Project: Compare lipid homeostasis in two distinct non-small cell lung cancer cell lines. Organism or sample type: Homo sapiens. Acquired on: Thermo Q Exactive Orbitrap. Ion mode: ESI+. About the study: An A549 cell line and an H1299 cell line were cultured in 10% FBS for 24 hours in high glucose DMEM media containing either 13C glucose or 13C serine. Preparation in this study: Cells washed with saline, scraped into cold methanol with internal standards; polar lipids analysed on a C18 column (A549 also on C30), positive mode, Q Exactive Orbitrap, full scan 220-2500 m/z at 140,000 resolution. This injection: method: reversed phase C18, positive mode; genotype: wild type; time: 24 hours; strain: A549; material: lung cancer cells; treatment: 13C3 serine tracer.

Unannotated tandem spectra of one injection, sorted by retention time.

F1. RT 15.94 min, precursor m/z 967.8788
91.998:330 105.070:210 214.811:185 215.064:178 235.776:215 341.704:210 356.165:200 369.345:208 384.326:999 386.340:500 401.353:547 449.174:211 505.307:228

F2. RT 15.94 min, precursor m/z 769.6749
68.018:209 213.005:453 214.985:472 229.002:999 247.865:237 272.025:321 355.201:294 505.296:256 512.914:254 769.675:251

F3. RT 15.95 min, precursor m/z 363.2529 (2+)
57.070:880 99.117:26 149.023:999 167.034:22

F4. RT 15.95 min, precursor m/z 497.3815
62.764:374 64.514:387 72.214:426 77.298:399 101.639:427 103.415:403 139.713:474 140.707:499 497.376:999

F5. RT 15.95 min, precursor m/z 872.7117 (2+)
74.095:39 77.572:42 79.843:51 86.096:51 121.191:46 174.336:42 184.073:999 264.363:47 289.248:45 311.789:59 325.249:47 421.941:53 451.498:57

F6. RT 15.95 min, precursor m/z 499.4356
153.003:150 155.019:163 171.014:999 221.102:26 223.117:61 239.112:160 391.304:99 475.401:83

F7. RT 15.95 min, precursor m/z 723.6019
54.973:68 121.082:76 345.008:87 355.372:94 358.230:78 483.227:111 723.600:999

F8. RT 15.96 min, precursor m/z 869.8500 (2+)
78.698:498 96.089:508 97.101:481 100.536:519 100.921:510 202.455:493 211.765:514 483.914:569 570.567:999 588.555:904 590.562:961 679.643:635 755.922:643 806.108:665

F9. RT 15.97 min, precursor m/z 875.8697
62.033:441 69.070:584 90.064:442 113.037:719 184.072:584 336.300:593 457.149:589 527.241:519 576.593:718 576.772:669 590.561:999 592.567:647 594.576:604 651.191:567

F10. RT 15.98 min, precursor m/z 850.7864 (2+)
67.054:96 69.070:182 71.085:310 81.070:252 83.085:221 85.101:226 95.085:378 97.101:155 109.101:236 123.117:88 135.116:106 239.235:91 551.502:500 577.518:999

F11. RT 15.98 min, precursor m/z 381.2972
135.980:162 144.001:183 203.878:204 343.035:190 363.680:195 381.296:999

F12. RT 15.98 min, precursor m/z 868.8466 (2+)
68.218:504 69.047:501 69.070:512 74.096:659 76.490:564 81.070:565 95.085:999 103.375:528 121.146:625 140.520:501 159.536:560 183.597:537 187.839:601 587.083:586

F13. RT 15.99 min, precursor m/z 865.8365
69.069:340 81.070:487 83.085:619 84.889:329 95.085:669 98.953:413 111.022:335 412.070:481 483.350:496 566.551:999 586.541:597 592.565:538 699.549:459 712.199:456

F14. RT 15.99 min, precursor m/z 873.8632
81.070:159 88.111:149 138.148:147 148.039:133 150.163:135 170.935:131 175.179:124 184.073:999 271.073:140 505.547:143 574.575:182 588.559:241 590.559:381 592.565:190

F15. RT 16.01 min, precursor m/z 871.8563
97.101:377 121.101:546 215.976:360 356.917:462 572.570:999 588.557:764 590.557:614 698.695:428 809.024:457

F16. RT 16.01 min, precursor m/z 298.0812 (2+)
91.058:32 267.999:31 282.051:98 284.030:184 300.062:999

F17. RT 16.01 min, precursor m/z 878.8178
71.086:683 74.924:630 214.944:810 243.210:786 355.245:863 363.326:858 878.818:999

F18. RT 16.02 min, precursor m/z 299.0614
73.047:54 91.057:115 123.865:57 267.019:104 268.996:174 283.048:495 285.027:999 299.062:287

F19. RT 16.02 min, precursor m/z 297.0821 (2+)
73.047:23 91.057:29 225.043:24 266.998:29 281.050:111 283.030:189 299.061:999

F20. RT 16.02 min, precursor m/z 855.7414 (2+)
71.085:560 81.070:268 83.085:284 85.101:295 95.085:417 97.101:346 109.101:234 272.653:223 292.609:221 305.266:220 551.496:277 577.513:400 599.501:394 855.737:999

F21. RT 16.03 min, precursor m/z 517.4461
55.044:756 65.096:692 139.133:814 179.976:999 246.241:785

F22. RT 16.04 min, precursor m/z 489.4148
58.402:769 59.894:849 68.061:730 77.737:772 133.386:918 139.640:844 166.717:832 468.728:999

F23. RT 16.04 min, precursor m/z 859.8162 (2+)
71.085:659 83.085:450 91.998:999 95.085:877 103.265:452 109.101:604 119.770:442 144.203:637 273.032:491 381.561:582 560.533:854 580.525:706 586.547:908 600.349:458

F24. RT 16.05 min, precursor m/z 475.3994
64.977:263 123.041:275 137.148:194 171.014:999 254.151:264

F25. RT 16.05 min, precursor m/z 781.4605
61.937:646 71.085:839 91.991:758 213.103:770 356.240:767 580.790:999 696.720:892

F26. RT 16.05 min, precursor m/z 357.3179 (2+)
61.010:68 75.026:32 77.005:151 79.021:57 87.176:31 93.037:34 95.016:999 105.037:86 113.026:48 117.073:69 123.041:53 131.089:85 197.078:33 209.078:46

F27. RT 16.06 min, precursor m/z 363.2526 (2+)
57.070:832 99.116:21 149.023:999 167.034:23

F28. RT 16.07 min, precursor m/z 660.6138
146.178:32 153.003:146 155.019:189 171.014:999 181.908:34 253.760:31 333.184:35 391.306:304 469.017:35 643.588:184

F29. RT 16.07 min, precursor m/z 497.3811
57.462:331 62.896:367 69.538:320 88.607:339 95.554:320 141.497:361 356.347:639 497.377:999

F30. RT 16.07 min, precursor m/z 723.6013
90.057:78 113.897:85 487.270:101 637.004:97 682.901:114 723.601:999
